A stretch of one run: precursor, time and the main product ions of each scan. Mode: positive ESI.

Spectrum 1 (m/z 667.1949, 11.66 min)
m/z:
667.196 496.327 117.095 438.289 525.351 402.260 409.268 460.307 467.813 583.395 389.248 417.264 505.332 525.853 226.954 380.249 447.291 554.369 467.306 475.303 439.284 409.771
INTENSITY:
100 6 5 5 5 5 5 5 5 4 4 4 4 4 4 4 4 4 4 4 4 4

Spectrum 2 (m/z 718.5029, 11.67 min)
m/z:
467.308 447.292 438.290 409.268 496.331 389.252 679.461 505.334 117.095 563.376 621.417 525.350 175.136 380.247 554.372 496.831 186.127 714.975 233.178 351.227 438.792 157.125
INTENSITY:
100 95 91 89 87 86 86 85 80 71 68 58 55 54 52 42 41 38 36 34 34 33

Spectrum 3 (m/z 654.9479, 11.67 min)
m/z:
652.685 395.253 117.095 652.437 467.307 453.295 447.287 99.085 409.267 482.311 175.135 496.331 511.334 424.273 460.306 554.370 525.347 446.286 518.337 653.435 402.260 562.367
INTENSITY:
100 90 88 79 76 73 69 67 67 67 65 64 63 60 59 56 56 54 54 53 53 51

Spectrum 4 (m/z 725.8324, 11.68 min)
m/z:
725.832 467.310 438.289 679.459 409.268 496.330 447.293 563.375 525.351 621.418 505.334 389.252 380.248 554.373 117.095 467.811 438.791 496.833 525.852 409.770 175.136 186.128
INTENSITY:
100 7 7 6 6 6 6 5 5 5 5 4 4 4 4 3 3 3 3 3 3 2

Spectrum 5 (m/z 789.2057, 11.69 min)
m/z:
789.206 417.265 505.336 117.096 475.305 447.291 175.137 496.330 438.291 725.498 533.347 740.173 504.328 562.368 563.376 740.510 99.085 753.497 409.267 446.281 740.843 157.127
INTENSITY:
100 5 5 5 4 4 4 4 4 3 3 3 3 3 3 3 3 3 3 3 3 3

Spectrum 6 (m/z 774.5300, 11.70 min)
m/z:
774.530 725.498 725.834 726.165 482.316 467.312 438.289 409.269 117.096 679.460 447.292 453.296 496.330 726.501 540.352 175.137 569.375 767.508 505.332 511.338 424.276 419.264
INTENSITY:
100 13 13 10 5 5 5 5 5 5 5 5 4 4 4 4 4 4 3 3 3 3

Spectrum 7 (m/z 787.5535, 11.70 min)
m/z:
117.096 504.329 737.503 175.137 157.126 505.333 679.460 533.348 740.508 475.305 446.288 438.286 447.294 740.169 389.250 554.373 621.419 725.495 740.848 753.497 785.520 591.393
INTENSITY:
100 90 77 76 73 72 71 68 63 63 59 58 54 54 53 52 51 50 50 49 48 47

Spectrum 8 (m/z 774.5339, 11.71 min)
m/z:
774.533 725.834 725.500 726.167 424.276 467.311 482.317 380.249 511.337 453.294 117.096 389.252 540.358 737.503 726.502 438.292 395.253 482.818 409.269 767.513 361.223 99.085
INTENSITY:
100 13 9 8 6 6 5 4 4 4 4 4 4 4 4 3 3 3 3 3 3 3

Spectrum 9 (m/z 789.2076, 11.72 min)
m/z:
789.208 475.309 409.270 117.096 725.499 504.327 467.314 417.268 438.291 447.294 505.336 563.377 725.836 740.513 380.247 740.175 737.503 533.352 554.376 496.330 446.286 389.251
INTENSITY:
100 5 4 4 4 4 4 4 3 3 3 3 3 3 3 3 3 3 3 3 3 3

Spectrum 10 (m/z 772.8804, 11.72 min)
m/z:
725.835 725.499 726.168 117.095 453.293 569.378 496.331 447.295 467.311 438.289 482.313 511.339 767.512 769.528 770.189 424.274 737.504 726.503 175.138 769.861 505.332 563.375
INTENSITY:
100 96 70 47 43 43 42 40 40 40 37 36 34 33 32 32 31 30 30 30 30 29

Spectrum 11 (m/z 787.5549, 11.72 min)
m/z:
117.096 475.306 447.295 175.136 467.313 417.265 740.175 409.268 504.327 446.291 533.346 679.457 725.501 737.505 562.373 563.379 753.503 157.126 389.250 496.328 725.837 740.499
INTENSITY:
100 68 65 64 62 60 60 55 55 54 53 53 52 51 51 47 44 44 43 42 41 41

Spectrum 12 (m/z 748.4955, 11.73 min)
m/z:
725.835 725.499 726.168 745.181 745.514 726.502 744.845 745.850 726.840 746.183 727.168 746.518
INTENSITY:
100 97 65 56 41 35 35 21 14 11 5 3

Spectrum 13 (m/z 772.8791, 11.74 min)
m/z:
725.833 725.496 726.167 117.095 467.311 409.269 424.275 453.293 540.358 482.313 525.347 175.135 511.334 679.461 767.510 505.334 447.295 569.376 621.417 563.381 419.261 737.498
INTENSITY:
100 77 74 58 53 49 46 45 40 37 37 35 35 35 34 34 32 32 32 31 31 30

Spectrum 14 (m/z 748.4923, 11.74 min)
m/z:
725.833 725.498 745.180 726.167 745.513 744.843 726.501 745.849 726.834 746.182 727.169 746.508 744.508
INTENSITY:
100 97 74 65 54 45 44 26 18 13 4 4 3

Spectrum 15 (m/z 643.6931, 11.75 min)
m/z:
640.907 640.412 641.422 496.329 641.672 525.852 540.351 525.350 439.287 374.227 115.080 511.333 554.375 409.268 467.816 519.334 460.302 402.257 577.379 175.138 549.358 576.379
INTENSITY:
100 64 61 54 50 50 43 43 42 41 40 40 40 39 37 37 37 35 35 35 34 34

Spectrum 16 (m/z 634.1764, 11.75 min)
m/z:
634.178 226.954 158.968 631.406 632.406 631.173 90.982 482.315 630.671 584.382 504.330 519.334 497.331 525.356 630.899 380.246 467.812 489.827 467.309 432.273 409.272 388.243
INTENSITY:
100 18 10 8 6 5 5 4 4 4 4 4 4 3 3 3 3 3 3 3 3 3

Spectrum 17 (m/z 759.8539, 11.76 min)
m/z:
759.855 740.506 740.174 740.840 467.309 460.305 741.177 489.323 438.288 402.260 157.126 117.095 431.284 447.292 433.282 679.457 496.332 175.136 563.378 723.485 547.364 518.340
INTENSITY:
100 16 15 8 6 5 5 5 5 4 4 4 4 4 4 4 4 4 3 3 3 3

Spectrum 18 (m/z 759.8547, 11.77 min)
m/z:
759.855 740.507 740.173 467.309 740.841 489.322 460.302 117.096 438.291 496.330 389.256 175.137 737.502 525.349 409.268 547.365 679.458 621.413 373.241 431.281 723.486 576.388
INTENSITY:
100 13 11 7 7 6 6 6 5 4 4 4 4 4 4 4 4 4 4 4 4 4

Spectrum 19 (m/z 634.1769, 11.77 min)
m/z:
634.176 226.954 631.402 158.969 632.416 388.248 630.919 621.415 554.877 374.226 453.294 433.278 438.287 496.330 554.367 447.290 460.302 432.278 631.169 504.322 175.136 395.252
INTENSITY:
100 16 5 5 4 3 3 3 3 3 3 3 3 3 3 3 2 2 2 2 2 2

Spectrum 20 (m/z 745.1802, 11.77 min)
m/z:
745.180 725.833 725.497 726.166 726.503 741.515 726.837 467.309 741.843 380.248 496.330 737.500 438.285 409.268 505.337 525.352 621.415 679.461 389.251 117.094 496.834 447.291
INTENSITY:
100 85 77 56 25 16 11 9 8 8 8 8 7 7 7 6 6 6 6 6 6 6

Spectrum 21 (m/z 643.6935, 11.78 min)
m/z:
640.412 496.330 489.323 641.425 640.913 460.300 454.285 438.288 432.278 431.281 570.367 583.393 175.138 512.327 554.369 641.672 133.090 409.269 641.928 467.308 389.252 547.365
INTENSITY:
100 92 74 67 64 58 58 56 53 51 45 44 44 42 42 41 41 41 40 39 37 36

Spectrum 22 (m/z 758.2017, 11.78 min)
m/z:
754.848 755.186 755.518 460.303 740.511 740.172 505.338 489.323 740.841 496.331 525.353 409.269 518.342 467.310 431.282 563.378 737.493 447.294 679.458 402.259 547.363 433.278
INTENSITY:
100 90 58 51 51 44 42 42 41 40 39 38 38 37 37 37 36 36 34 34 34 33

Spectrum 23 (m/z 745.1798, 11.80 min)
m/z:
745.181 725.835 725.500 726.169 726.503 467.311 409.268 496.333 741.512 525.354 438.292 726.836 447.295 679.461 737.503 505.334 621.417 380.249 554.375 175.138 389.254 467.812
INTENSITY:
100 48 46 29 14 10 9 9 8 7 7 6 6 6 6 5 5 5 5 4 4 4

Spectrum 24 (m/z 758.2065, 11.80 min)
m/z:
755.186 740.509 754.847 755.518 460.301 489.323 431.281 175.138 438.291 467.312 447.293 409.268 740.177 496.333 117.096 505.340 679.464 389.254 375.238 621.417 402.260 491.320
INTENSITY:
100 85 77 71 67 65 62 59 59 59 57 56 54 53 52 52 51 50 45 44 43 42

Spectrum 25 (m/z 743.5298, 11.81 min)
m/z:
740.509 740.843 740.175 741.176 725.500 725.833 726.169 741.510 438.293 496.332 467.311 679.463 505.336 737.505 447.294 726.506 621.420 409.269 554.375 389.255 525.350 380.247
INTENSITY:
100 75 71 36 33 32 17 12 8 7 7 7 6 6 6 6 6 6 6 5 5 5

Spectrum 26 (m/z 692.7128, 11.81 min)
m/z:
692.714 689.457 689.213 467.313 679.451 117.094 226.956 175.137 496.329 447.293 678.208 678.454 533.349 438.290 621.409 99.085 525.353 563.367 548.362 482.322 475.301 689.707
INTENSITY:
100 13 9 6 5 5 5 5 5 4 4 4 4 4 4 4 4 4 4 4 4 4

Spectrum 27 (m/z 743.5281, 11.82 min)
m/z:
740.508 740.843 740.175 725.497 725.833 741.175 726.166 741.513 467.310 438.287 409.268 679.457 737.500 525.354 496.329 447.294 389.252 621.418 505.335 175.136 563.377 554.373
INTENSITY:
100 73 69 42 38 36 21 19 14 13 12 12 12 11 11 11 11 10 10 9 9 8

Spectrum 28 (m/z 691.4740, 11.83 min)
m/z:
689.208 688.957 689.448 117.095 656.436 689.714 99.086 496.333 439.283 504.330 612.410 468.308 133.089 525.345 533.346 438.287 447.293 482.314 671.206 689.962 534.339 584.376
INTENSITY:
100 92 83 63 61 59 54 52 50 47 47 47 46 45 45 43 43 42 41 40 39 39

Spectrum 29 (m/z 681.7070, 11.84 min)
m/z:
681.707 678.453 678.204 678.706 678.955 533.347 679.456 117.095 133.090 424.274 667.190 628.424 496.330 526.340 151.089 115.081 591.388 613.407 679.411 410.260 99.086 177.117
INTENSITY:
100 21 17 10 7 6 6 5 5 5 5 4 4 4 4 4 4 4 4 4 4 4

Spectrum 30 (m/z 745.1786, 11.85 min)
m/z:
745.178 725.831 725.497 726.165 467.310 438.287 409.267 447.293 496.331 737.500 525.351 380.246 679.458 505.332 726.502 389.252 117.096 621.416 525.855 554.374 467.813 563.373
INTENSITY:
100 18 16 11 9 9 8 8 7 6 6 5 5 5 5 5 5 5 5 5 4 4

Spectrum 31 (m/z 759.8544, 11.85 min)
m/z:
759.854 460.301 467.311 431.281 447.295 409.266 438.289 489.322 496.331 518.342 737.496 402.260 117.095 679.459 665.442 505.334 460.802 547.362 621.414 389.251 175.136 723.482
INTENSITY:
100 4 4 4 4 4 4 4 4 4 4 3 3 3 3 3 3 3 3 3 3 3

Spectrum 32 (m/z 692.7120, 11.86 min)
m/z:
692.712 468.304 689.454 133.089 689.204 489.317 525.855 555.363 117.095 525.352 511.332 496.322 533.345 681.448 460.297 690.463 438.788 175.136 447.282 621.411 99.085 554.373
INTENSITY:
100 8 5 5 5 5 5 5 4 4 4 4 4 4 4 4 4 4 4 4 4 4

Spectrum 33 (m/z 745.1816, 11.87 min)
m/z:
745.183 725.836 467.312 496.333 725.500 438.291 409.269 737.504 447.295 679.463 389.255 726.171 525.352 505.335 621.419 117.096 496.836 380.249 563.379 467.815 554.373 409.771
INTENSITY:
100 10 9 8 8 8 7 6 6 6 5 5 5 5 5 5 4 4 4 4 4 4

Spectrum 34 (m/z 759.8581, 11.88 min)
m/z:
759.858 460.302 467.310 431.281 496.333 438.290 489.321 518.346 402.262 679.464 447.296 737.503 433.279 409.271 723.489 117.096 505.335 525.354 175.138 380.252 547.363 489.827
INTENSITY:
100 5 4 4 4 4 4 3 3 3 3 3 3 3 3 3 3 3 3 3 3 2

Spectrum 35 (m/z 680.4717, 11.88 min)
m/z:
677.412 678.456 678.208 677.954 410.261 424.275 525.355 453.292 395.256 133.090 468.296 497.333 678.704 519.346 583.400 511.340 438.293 117.096 584.387 99.084 533.348 677.706
INTENSITY:
100 88 75 48 28 28 27 27 27 26 26 26 25 23 23 22 22 22 22 21 21 20

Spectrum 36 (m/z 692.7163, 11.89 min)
m/z:
692.716 117.096 496.335 467.310 402.261 409.270 133.091 438.290 555.372 380.246 447.290 497.323 679.464 424.276 446.282 496.830 554.370 460.311 689.464 519.338 417.268 467.813
INTENSITY:
100 9 7 7 7 6 6 6 6 6 6 5 5 5 4 4 4 4 4 4 4 4

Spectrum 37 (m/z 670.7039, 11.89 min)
m/z:
670.704 667.201 667.450 667.695 667.942 417.267 656.443 453.299 461.295 482.320 577.876 591.396 438.288 388.251 547.368 410.264 133.091 562.369 533.348 504.326 519.331 555.359
INTENSITY:
100 26 19 14 6 6 6 5 5 4 4 4 4 4 4 4 4 4 4 4 4 3

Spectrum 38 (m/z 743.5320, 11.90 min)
m/z:
438.292 740.507 496.334 467.314 447.296 409.271 737.506 679.465 525.353 505.338 621.419 389.255 117.096 554.376 563.379 380.250 725.835 740.849 725.503 740.178 438.795 467.814
INTENSITY:
100 93 87 86 80 78 77 68 66 65 64 62 57 55 54 54 49 47 46 46 44 42

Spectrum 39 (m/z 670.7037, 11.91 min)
m/z:
670.703 667.199 667.451 667.700 475.309 497.327 511.337 569.378 446.295 667.950 175.137 410.263 439.286 453.296 461.295 555.368 226.955 157.128 621.415 468.306 403.251 496.329
INTENSITY:
100 15 12 5 5 4 3 3 3 3 3 3 3 3 3 3 3 3 3 3 3 3

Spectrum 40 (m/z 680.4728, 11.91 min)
m/z:
677.412 678.453 678.208 447.291 677.469 409.275 389.251 677.957 659.945 117.096 526.346 548.359 380.256 133.090 438.291 490.321 678.709 504.330 417.261 680.472 541.356 678.960
INTENSITY:
100 83 69 48 45 42 38 34 34 33 33 33 31 30 29 29 29 27 27 27 27 27

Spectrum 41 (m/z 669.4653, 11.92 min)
m/z:
667.201 667.456 666.463 666.208 666.952 666.714 665.959 667.705 226.955 667.956 117.096 439.283 490.317 489.323 667.110 475.311 497.319 540.360 438.295 555.364 424.276 562.378
INTENSITY:
100 94 92 92 79 79 65 48 35 30 26 21 19 19 19 19 18 18 17 17 16 16

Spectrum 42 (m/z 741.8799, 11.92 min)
m/z:
467.312 438.292 496.334 409.271 447.296 525.355 737.506 679.464 380.251 621.421 505.338 563.380 389.254 740.178 175.138 467.815 117.096 554.373 438.793 496.835 525.857 583.397
INTENSITY:
100 96 89 79 75 74 73 65 56 56 53 52 48 48 48 47 47 46 46 45 39 38

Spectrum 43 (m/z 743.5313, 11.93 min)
m/z:
467.313 496.333 438.290 409.270 447.296 737.506 679.463 505.337 389.254 525.354 563.378 740.506 117.096 621.420 467.816 554.376 380.250 496.835 438.794 175.137 583.398 525.854
INTENSITY:
100 96 96 93 87 84 84 77 71 68 68 67 65 61 56 55 54 48 47 45 44 38

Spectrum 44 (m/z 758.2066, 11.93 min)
m/z:
467.311 460.305 431.282 447.298 496.334 402.264 525.354 518.346 409.271 489.325 117.097 438.293 389.254 175.137 737.502 621.421 380.249 679.464 723.490 547.367 505.336 433.281
INTENSITY:
100 92 81 80 77 76 69 68 67 67 66 64 64 62 61 59 57 54 52 50 48 48

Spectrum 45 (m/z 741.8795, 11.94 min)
m/z:
496.333 467.312 438.291 409.271 737.505 447.295 525.354 679.463 380.250 621.420 505.337 554.375 467.814 389.255 563.379 117.096 496.834 438.792 175.137 409.772 186.129 525.856
INTENSITY:
100 95 94 89 79 77 71 69 62 58 57 56 54 53 49 49 46 45 45 44 41 41

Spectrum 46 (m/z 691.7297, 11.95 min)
m/z:
467.310 671.206 409.269 526.354 583.397 117.097 447.296 496.329 525.354 115.080 679.466 438.294 576.394 689.447 491.315 691.724 226.956 670.956 554.879 525.859 431.278 554.369
INTENSITY:
100 93 93 85 85 85 82 81 77 76 73 71 68 67 63 61 61 59 59 57 56 53

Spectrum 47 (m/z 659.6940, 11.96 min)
m/z:
659.693 656.191 656.443 656.688 656.944 526.342 525.342 467.311 497.321 475.306 655.935 468.297 612.413 438.786 439.276 496.328 424.271 554.376 504.332 621.413 417.265 591.399
INTENSITY:
100 22 14 10 7 5 5 5 4 4 4 4 4 4 4 3 3 3 3 3 3 3

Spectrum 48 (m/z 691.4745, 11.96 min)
m/z:
670.952 671.204 691.471 554.375 689.446 525.352 496.323 87.050 467.308 175.139 409.273 438.289 525.853 117.096 584.386 496.833 547.364 166.094 468.311 489.319 670.694 460.301
INTENSITY:
100 92 78 68 57 55 53 53 53 47 47 46 46 45 44 43 42 41 39 39 37 37

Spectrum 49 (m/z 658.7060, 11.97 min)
m/z:
656.189 655.937 656.442 656.689 656.940 525.358 645.184 533.353 496.325 497.335 447.293 504.328 554.870 637.412 463.289 576.388 409.271 424.274 583.891 117.096 555.367 511.841
INTENSITY:
100 98 81 56 28 23 21 19 19 18 18 17 15 15 15 15 14 14 14 14 14 14

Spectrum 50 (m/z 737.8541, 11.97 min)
m/z:
447.295 438.292 467.310 409.270 496.333 117.096 505.335 380.248 563.378 679.460 389.254 621.417 525.354 175.136 554.373 233.178 583.399 115.080 157.126 351.228 186.127 99.085
INTENSITY:
100 99 99 90 89 88 84 79 74 70 69 67 67 56 48 46 40 36 36 36 35 34

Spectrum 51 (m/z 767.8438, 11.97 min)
m/z:
745.181 744.846 745.515 745.846 764.527 746.183 764.193 764.859 765.193 765.526 226.956 746.516 482.317 453.295 117.094 175.136 467.312 745.086 725.488 380.244 765.851
INTENSITY:
100 86 70 34 20 17 15 15 13 7 5 4 4 4 3 3 3 2 2 2 2

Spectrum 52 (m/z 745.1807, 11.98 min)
m/z:
745.181 438.290 467.311 496.331 409.269 447.293 525.353 737.502 679.461 554.373 389.253 380.248 621.420 505.334 467.811 563.376 496.833 438.793 583.396 117.096 525.853 409.770
INTENSITY:
100 8 7 7 7 6 6 6 5 5 5 5 5 4 4 4 4 4 3 3 3 3

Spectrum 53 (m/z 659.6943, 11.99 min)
m/z:
659.694 656.191 656.446 656.695 417.265 431.279 504.331 482.313 467.309 569.382 526.343 533.352 562.367 656.943 649.429 446.285 525.349 554.374 562.877 518.342 540.351 395.260
INTENSITY:
100 9 7 7 5 4 4 4 3 3 3 3 3 3 3 3 3 2 2 2 2 2

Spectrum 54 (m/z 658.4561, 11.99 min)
m/z:
656.194 656.443 655.942 656.691 438.290 656.943 504.329 117.096 482.315 409.269 447.289 511.336 389.250 405.244 467.309 505.332 446.285 569.882 555.362 525.343 489.314 591.896
INTENSITY:
100 71 70 33 31 25 21 18 16 15 15 15 15 14 14 14 14 14 14 14 13 13

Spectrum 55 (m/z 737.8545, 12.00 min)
m/z:
409.268 467.311 117.095 447.294 679.460 438.290 505.335 525.354 496.331 389.252 563.378 380.246 175.137 621.417 233.177 554.374 496.832 157.126 186.127 467.812 99.085 438.792
INTENSITY:
100 89 88 82 81 81 76 75 72 70 67 62 59 59 54 49 41 37 36 34 32 31

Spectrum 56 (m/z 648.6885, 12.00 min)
m/z:
648.689 645.432 645.182 645.690 645.935 646.432 438.288 644.925 467.812 453.300 233.177 533.347 646.179 646.927 431.272 525.353 554.375 634.175 548.358 366.235 467.306 519.341
INTENSITY:
100 36 32 27 12 10 6 5 5 5 4 4 4 4 4 4 4 4 4 4 4 3

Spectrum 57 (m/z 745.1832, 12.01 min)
m/z:
745.183 438.293 467.311 496.333 409.270 737.504 525.354 447.295 679.463 505.337 389.254 380.249 621.422 554.375 467.813 563.378 117.096 438.794 496.835 525.857 583.396 186.129
INTENSITY:
100 8 7 7 7 6 6 6 5 5 5 5 4 4 4 4 4 4 4 3 3 3

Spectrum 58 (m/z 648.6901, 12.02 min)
m/z:
648.689 645.184 645.435 645.683 645.940 554.366 646.423 634.431 646.929 646.181 482.314 496.340 562.377 519.338 446.286 186.131 409.270 460.311 453.291 417.272 389.254 635.430
INTENSITY:
100 27 17 14 10 6 6 5 5 5 5 5 4 4 4 4 4 3 3 3 3 3

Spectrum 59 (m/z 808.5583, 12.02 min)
m/z:
808.556 760.192 467.313 475.308 759.857 157.126 533.348 99.086 759.518 438.291 563.377 117.095 745.180 446.290 417.266 505.343 744.845 621.415 175.138 554.375 389.255 496.336
INTENSITY:
100 6 6 5 5 5 5 4 4 4 4 4 4 3 3 3 3 3 3 3 3 3

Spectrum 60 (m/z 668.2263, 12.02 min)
m/z:
666.208 666.461 665.958 666.714 226.957 438.292 612.418 496.331 409.274 525.352 467.314 447.289 489.322 554.373 158.969 547.368 380.245 648.939 648.687 496.836 505.336 621.412
INTENSITY:
100 60 55 54 39 35 31 30 29 29 26 25 25 25 24 22 21 21 21 21 20 20

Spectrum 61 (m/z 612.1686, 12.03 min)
m/z:
612.165 447.294 226.953 554.376 87.047 525.366 588.398 158.970 496.313 90.985 351.732 475.308 524.361 583.409 373.240 609.745 562.370 505.338 549.367 157.130 175.135 380.247
INTENSITY:
100 6 5 5 5 5 4 4 4 4 4 4 4 4 4 4 4 4 4 3 3 3

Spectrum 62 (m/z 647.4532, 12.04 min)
m/z:
645.438 645.184 644.938 645.683 645.936 409.271 634.429 402.263 482.326 417.273 380.253 461.300 583.399 621.424 489.328 540.362 612.419 547.367 525.350 460.302 467.314 496.334
INTENSITY:
100 95 73 54 19 19 18 18 17 17 16 15 15 15 15 14 14 14 13 12 12 12

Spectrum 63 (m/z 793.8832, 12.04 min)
m/z:
793.883 745.186 744.846 745.519 496.334 467.312 438.290 117.097 511.339 745.849 482.320 409.272 540.362 424.277 175.138 569.378 482.816 525.358 505.338 679.465 453.301 380.249
INTENSITY:
100 17 15 9 6 6 6 5 5 5 5 5 4 4 4 4 3 3 3 3 3 3

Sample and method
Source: Mus musculus
MS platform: impact
Preparation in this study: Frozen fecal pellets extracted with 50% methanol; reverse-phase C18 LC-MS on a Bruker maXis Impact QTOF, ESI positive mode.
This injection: treatment: Trypanosoma cruzi infection (CL+Luc); time: day 28 post-infection; method: LC-MS C18 positive ESI, maXis Impact; latitude and longitude as deposited: 32.84 N, 117.26 W; health: Chagas disease (infected); infection phase: post; material: feces; extract: 50% methanol
